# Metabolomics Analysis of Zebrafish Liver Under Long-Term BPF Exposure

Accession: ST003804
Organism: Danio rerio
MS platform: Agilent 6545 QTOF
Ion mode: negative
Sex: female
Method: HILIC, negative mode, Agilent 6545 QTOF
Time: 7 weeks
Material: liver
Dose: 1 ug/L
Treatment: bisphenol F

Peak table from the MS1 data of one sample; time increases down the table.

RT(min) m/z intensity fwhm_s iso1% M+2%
0.23 196.0 3.2e2 23 - -
0.25 103.0 3.3e2 19 - -
0.31 957.0 2.5e2 12 - -
0.56 491.0 2.8e2 9 - -
0.63 279.9 4.1e2 5 - -
0.71 150.0 3.3e2 19 - -
0.73 136.0 4.1e2 17 - -
0.73 210.9 3.6e2 13 - -
0.73 174.0 3.3e2 12 - -
0.73 411.1 2.5e2 13 - -
0.74 485.1 3.6e2 15 - -
0.76 173.0 2.4e2 9 - -
0.78 343.1 4.1e2 13 - -
0.93 238.1 3.4e2 22 - -
0.94 966.0 2.5e2 21 - -
0.98 381.2 3.0e2 10 - -
1.03 810.5 4.0e2 7 - -
1.03 772.5 3.6e2 9 - -
1.03 742.5 3.1e2 6 - -
1.03 513.3 3.0e2 4 - -
1.04 812.5 4.1e2 6 - -
1.04 239.1 3.8e2 8 - -
1.04 89.0 2.7e2 6 - -
1.06 347.2 3.4e2 5 - -
1.09 838.5 4.0e2 7 - -
1.09 862.5 3.0e2 5 - -
1.14 545.3 2.8e2 7 - -
1.19 378.2 3.8e2 4 - -
1.23 239.1 3.4e2 6 - -
1.24 113.0 2.7e2 5 - -
1.26 264.1 3.0e2 4 - -
1.31 188.1 2.4e2 8 - -
1.34 229.1 3.9e2 7 - -
1.34 147.0 3.2e2 4 - -
1.37 214.0 3.8e2 6 - -
1.37 513.2 2.7e2 8 - -
1.44 107.9 3.2e2 14 - -
1.47 562.9 3.9e2 21 - -
1.47 742.4 2.6e2 4 - -
1.51 428.8 3.4e2 22 - -
1.64 92.0 4.1e2 9 - -
1.67 966.0 3.6e2 17 - -
1.67 326.2 3.3e2 9 - -
1.69 846.6 3.3e2 11 - -
1.71 885.5 3.2e2 9 - -
1.74 764.5 4.0e2 9 - -
1.74 705.3 3.0e2 5 - -
1.74 276.9 2.8e2 9 - -
1.74 844.6 2.7e2 7 - -
1.74 788.5 2.6e2 9 - -
1.76 265.1 3.7e2 10 - -
1.76 553.3 3.2e2 4 - -
1.77 763.6 3.9e2 6 - -
1.79 529.3 3.3e2 5 - -
1.81 381.2 3.5e2 12 - -
1.84 171.1 3.7e2 7 - -
1.87 173.0 2.7e2 6 - -
1.94 81.0 3.8e2 12 - -
1.96 250.1 3.2e2 5 - -
2.00 256.2 3.6e2 11 - -
2.12 485.1 3.6e2 39 - -
2.15 256.2 3.4e2 12 - -
2.17 125.9 3.4e2 16 - -
2.22 175.0 3.9e2 6 - -
2.22 89.0 3.2e2 46 - -
2.24 174.0 3.8e2 32 - -
2.25 171.1 2.5e2 15 - -
2.29 966.0 3.1e2 8 - -
2.30 106.0 3.0e2 21 - -
2.32 224.5 3.6e2 6 - -
2.34 256.2 3.7e2 24 - -
2.35 73.0 4.0e2 8 - -
2.37 284.3 3.0e2 33 - -
2.39 100.0 3.4e2 6 - -
2.40 210.9 2.9e2 16 - -
2.45 195.9 3.1e2 7 - -
2.45 343.1 3.1e2 22 - -
2.45 411.1 2.8e2 11 - -
2.47 256.2 4.0e2 32 - -
2.47 239.1 2.3e2 11 - -
2.57 189.0 3.9e2 17 - -
2.57 126.9 2.5e2 5 - -
2.60 284.3 3.5e2 53 - -
2.60 966.0 2.8e2 5 - -
2.67 101.0 4.0e2 39 - -
2.70 220.1 3.4e2 8 - -
2.72 254.0 2.9e2 7 - -
2.77 150.0 3.0e2 10 - -
2.82 302.1 3.9e2 6 - -
2.85 533.2 3.7e2 7 - -
2.92 239.1 3.3e2 11 - -
2.95 340.0 3.8e2 8 - -
2.97 150.0 2.8e2 20 - -
3.02 256.2 3.5e2 22 - -
3.10 212.0 3.4e2 13 - -
3.10 173.0 2.4e2 8 - -
3.12 93.0 3.8e2 30 - -
3.12 85.0 3.6e2 8 - -
3.15 235.0 3.1e2 14 - -
3.20 279.0 3.1e2 7 - -
